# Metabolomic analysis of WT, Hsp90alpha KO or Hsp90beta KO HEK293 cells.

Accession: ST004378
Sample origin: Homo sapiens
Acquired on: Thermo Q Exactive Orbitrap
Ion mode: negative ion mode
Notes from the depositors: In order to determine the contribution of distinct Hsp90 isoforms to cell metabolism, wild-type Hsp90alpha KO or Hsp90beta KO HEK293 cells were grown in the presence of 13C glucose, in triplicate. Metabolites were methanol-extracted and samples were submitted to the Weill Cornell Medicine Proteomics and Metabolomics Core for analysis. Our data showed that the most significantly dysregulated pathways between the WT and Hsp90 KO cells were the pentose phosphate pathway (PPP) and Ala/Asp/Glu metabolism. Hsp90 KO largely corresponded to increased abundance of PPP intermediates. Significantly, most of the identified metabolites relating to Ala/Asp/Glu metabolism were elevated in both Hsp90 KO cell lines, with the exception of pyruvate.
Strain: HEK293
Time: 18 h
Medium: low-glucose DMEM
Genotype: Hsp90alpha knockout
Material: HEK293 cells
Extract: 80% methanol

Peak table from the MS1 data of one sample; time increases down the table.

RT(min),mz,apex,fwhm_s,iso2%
14.28,130.061,9.0e4,11,-
14.28,387.035,8.8e4,8,-
14.28,174.937,7.4e4,21,-
14.28,604.928,3.9e4,5,-
14.28,705.918,3.3e4,6,-
14.30,285.963,4.0e5,19,-
14.30,602.922,1.5e5,29,-
14.30,254.904,4.0e4,17,-
14.32,282.953,1.8e5,20,-
14.32,216.909,1.3e5,11,-
14.32,337.968,1.1e5,12,-
14.32,158.046,8.7e4,304,-
14.32,446.031,7.4e4,14,-
14.32,181.025,5.0e4,247,-
14.32,386.095,3.8e4,16,-
14.32,254.949,3.7e4,7,-
14.34,535.084,2.6e5,19,-
14.34,340.978,1.1e5,10,-
14.34,72.893,8.0e4,5,-
14.34,234.158,5.3e4,137,-
14.36,269.949,1.8e5,11,-
14.36,445.027,1.0e5,19,-
14.36,269.910,8.0e4,12,-
14.36,269.957,7.8e4,11,-
14.36,126.905,7.5e4,267,-
14.36,159.114,4.5e4,28,-
14.36,264.161,4.3e4,29,-
14.38,447.034,3.9e5,19,-
14.38,196.932,2.5e5,14,-
14.38,253.467,1.4e5,17,-
14.38,176.917,1.1e5,12,-
14.38,292.469,9.7e4,12,-
14.38,281.037,7.6e4,22,-
14.38,482.990,6.7e4,14,-
14.38,969.963,5.2e4,9,-
14.38,501.935,4.5e4,12,-
14.38,91.031,4.4e4,30,-
14.38,993.949,3.4e4,10,-
14.40,580.933,3.1e5,14,-
14.40,195.927,2.3e5,12,-
